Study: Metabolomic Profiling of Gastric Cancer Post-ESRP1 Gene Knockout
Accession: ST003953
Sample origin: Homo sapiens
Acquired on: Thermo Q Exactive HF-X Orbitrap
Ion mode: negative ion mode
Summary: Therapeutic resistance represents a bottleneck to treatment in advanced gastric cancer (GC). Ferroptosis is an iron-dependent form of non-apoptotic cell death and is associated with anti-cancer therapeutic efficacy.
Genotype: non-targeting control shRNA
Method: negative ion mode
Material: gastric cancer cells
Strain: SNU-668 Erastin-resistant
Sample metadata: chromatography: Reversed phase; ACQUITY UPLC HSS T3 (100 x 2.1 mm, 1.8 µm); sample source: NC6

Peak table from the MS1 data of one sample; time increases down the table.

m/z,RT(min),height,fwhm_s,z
300.8316,0.01,3.8e6,1,-
334.8632,0.01,3.4e6,1,-
288.8061,0.01,2.8e6,1,-
207.9181,0.01,2.4e6,1,-
196.8938,0.01,2.2e6,1,-
324.8344,0.01,2.0e6,1,-
290.8031,0.01,1.7e6,1,-
105.9348,0.01,1.6e6,1,-
199.8862,0.01,1.4e6,1,-
450.8384,0.01,1.2e6,1,-
87.9242,0.01,1.1e6,1,-
231.9313,0.02,2.3e6,2,-
144.9424,0.02,1.5e6,1,-
252.8293,0.02,1.5e6,1,-
335.8614,0.02,1.4e6,1,-
240.9105,0.02,8.8e5,1,-
191.9277,0.02,8.5e5,1,-
440.8096,0.02,7.9e5,2,-
192.9323,0.02,6.7e5,1,-
123.9009,0.02,4.5e5,1,-
145.9408,0.02,3.8e5,2,-
181.9027,0.02,3.8e5,2,-
376.8118,0.02,2.9e5,1,-
214.8795,0.03,1.3e6,1,-
158.8459,0.03,1.7e6,2,-
191.8544,0.03,9.4e5,1,-
284.8510,0.03,6.7e5,2,-
185.8649,0.03,5.8e5,2,-
296.7433,0.03,5.7e5,1,-
307.7727,0.03,2.7e5,2,-
162.7995,0.03,2.8e5,2,-
219.8450,0.04,4.1e5,7,-
265.8508,0.04,3.8e5,14,-
224.8264,0.04,2.8e5,2,-
215.8680,0.05,3.6e6,23,-
102.9557,0.05,1.3e6,3,-
211.8304,0.05,4.5e5,17,-
181.8380,0.05,4.2e5,7,-
217.8651,0.06,2.3e6,23,-
179.8411,0.06,1.1e6,17,-
177.8440,0.06,1.0e6,22,-
203.8438,0.06,8.5e5,17,-
189.8700,0.06,8.2e5,23,-
221.8513,0.06,7.2e5,21,-
290.8535,0.06,4.7e5,5,-
219.8621,0.06,3.2e5,23,-
185.8741,0.06,3.2e5,21,-
280.8247,0.06,2.9e5,5,-
157.8621,0.06,1.8e6,22,-
159.8592,0.06,1.2e6,17,-
125.8721,0.06,5.9e5,11,-
161.8489,0.06,4.9e5,15,-
163.8460,0.06,4.4e5,17,-
203.7985,0.06,3.7e5,10,-
118.9258,0.07,1.5e6,2,-
274.9562,0.07,3.1e5,12,-
112.9846,0.07,3.2e6,3,-
193.8149,0.07,2.0e6,22,-
136.8936,0.07,2.8e5,7,-
201.8014,0.08,3.8e6,22,-
162.8415,0.08,3.9e5,5,-
127.8693,0.08,3.4e5,12,-
241.7575,0.08,2.8e5,9,-
136.8907,0.08,7.4e5,7,-
113.9251,0.08,3.1e5,3,-
118.9259,0.09,1.8e6,6,-
174.8864,0.09,7.7e5,8,-
163.8965,0.09,3.3e6,8,-
173.9254,0.09,2.2e6,8,-
216.8533,0.09,1.9e6,5,-
194.9052,0.09,4.0e5,5,-
164.8388,0.09,3.0e5,6,-
129.9354,0.09,2.7e5,7,-
443.6774,0.09,2.7e5,12,-
295.7360,0.09,2.7e5,4,-
114.9330,0.10,3.0e6,8,-
134.8937,0.10,2.4e6,8,-
165.8936,0.10,1.3e6,7,-
100.9325,0.10,1.2e6,6,-
119.9065,0.10,4.9e5,7,-
261.8507,0.10,3.7e5,6,-
135.8938,0.10,3.0e5,6,-
153.8677,0.10,2.2e6,7,-
99.9247,0.10,1.8e6,6,-
144.9225,0.10,1.5e6,8,-
230.9085,0.10,1.2e6,6,1
220.8796,0.10,9.5e5,7,-
132.9225,0.10,8.2e5,6,-
217.8535,0.10,4.1e5,5,-
195.8608,0.10,3.3e5,7,-
297.7330,0.10,3.1e5,4,-
176.8835,0.10,2.8e5,6,-
155.8646,0.10,1.4e6,7,-
91.0184,0.10,6.6e5,6,-
439.6834,0.10,4.4e5,13,-
208.8246,0.10,3.7e5,5,-
154.8679,0.10,3.3e5,4,-
227.8940,0.10,2.8e5,21,-
221.8800,0.10,2.7e5,7,-
210.8507,0.11,3.9e5,7,-
277.7698,0.11,2.8e5,5,-
184.9153,0.11,3.9e5,7,-
241.7930,0.11,2.9e5,6,-
225.8969,0.12,9.4e5,23,-
212.8479,0.12,3.2e5,7,-
207.9306,0.12,1.9e6,21,-
235.9257,0.12,1.1e6,20,-
222.8768,0.12,4.9e5,6,1
164.8969,0.12,4.4e5,6,-
102.9557,0.12,1.2e6,4,-
197.9018,0.13,9.3e5,23,-
441.6803,0.13,4.8e5,14,-
199.8987,0.13,3.3e5,20,-
116.9335,0.13,2.9e5,4,-
116.9034,0.14,7.3e5,5,-
90.9860,0.14,6.6e5,5,-
197.7544,0.14,3.7e5,5,-
120.9538,0.15,6.6e5,9,-
116.9521,0.16,3.3e5,3,-
197.7557,0.17,3.2e5,9,-
89.0385,0.20,2.9e5,3,-
91.0045,0.21,7.5e5,2,-
92.9269,0.25,1.4e6,18,-
174.9553,0.25,1.9e6,22,1
198.9357,0.25,2.9e5,23,-
122.8931,0.27,6.1e5,1,-
154.8976,0.27,4.1e5,21,-
80.9738,0.27,1.3e6,2,-
96.9685,0.27,1.1e6,1,-
156.8945,0.27,3.8e5,16,-
579.0260,0.27,3.1e5,22,1
118.9259,0.28,4.9e5,8,-
119.9459,0.28,3.3e5,14,-
80.9738,0.28,1.4e6,2,-
102.9557,0.30,1.5e6,11,-
114.9330,0.32,8.1e5,6,-
91.0189,0.32,6.3e5,4,-
164.9265,0.33,1.1e6,21,-
166.9235,0.33,3.4e5,21,-
102.9557,0.33,1.4e6,1,-
92.9269,0.34,1.3e6,2,-
80.9738,0.35,1.4e6,4,-
223.8483,0.37,6.7e5,21,-
288.9364,0.37,3.1e5,4,-
197.7555,0.37,3.0e5,2,-
128.8911,0.38,7.4e5,17,1
220.8796,0.38,4.0e5,2,-
132.8854,0.38,3.8e5,8,-
155.9102,0.38,3.0e5,16,-
257.8190,0.38,1.4e6,22,-
275.9059,0.38,5.1e5,2,-
244.8694,0.38,4.7e5,2,1
242.8723,0.38,3.9e5,2,-
265.8772,0.38,3.6e5,2,-
197.8574,0.38,3.3e5,2,-
195.8597,0.38,2.9e5,4,-
252.9011,0.39,3.2e6,2,1
153.8677,0.39,2.1e6,2,-
255.8220,0.39,1.7e6,5,-
386.9388,0.39,1.5e6,2,-
155.8646,0.39,1.0e6,2,-
376.9099,0.39,9.6e5,2,1
110.9250,0.39,8.7e5,3,-
256.8955,0.39,8.7e5,2,1
142.9143,0.39,7.6e5,3,1
279.9200,0.39,7.6e5,2,-
112.9221,0.39,6.8e5,2,-
152.9434,0.39,6.8e5,3,-
387.9399,0.39,6.4e5,2,-
388.9359,0.39,6.0e5,1,-
230.9085,0.39,6.0e5,3,-
165.9391,0.39,5.7e5,2,1
82.9708,0.39,5.4e5,2,-
164.9341,0.39,5.2e5,3,-
368.8779,0.39,4.8e5,1,1
236.9314,0.39,4.4e5,2,1
281.9173,0.39,4.1e5,2,-
104.9588,0.39,3.8e5,3,-
379.9083,0.39,2.8e5,1,-
154.9053,0.39,2.8e5,2,-
224.9059,0.39,2.8e5,2,-
149.9495,0.40,1.7e6,3,1
120.9538,0.40,1.6e6,3,1
175.9680,0.40,1.0e6,2,1
289.9489,0.40,9.0e5,1,1
330.9173,0.40,6.3e5,2,-
234.9348,0.40,6.2e5,2,-
266.9246,0.40,5.8e5,2,-
92.9588,0.40,3.6e5,2,-
206.9078,0.40,3.5e5,2,-
216.9367,0.40,3.3e6,1,1
92.9269,0.40,1.8e6,1,-
340.9458,0.40,1.4e6,1,1
94.9240,0.40,1.2e6,1,-
244.9638,0.40,1.0e6,2,1
132.8669,0.40,6.3e5,1,-
398.9043,0.40,6.3e5,1,-
274.8958,0.40,5.1e5,1,-
373.0586,0.40,4.6e5,1,-
160.9346,0.40,3.6e5,1,-
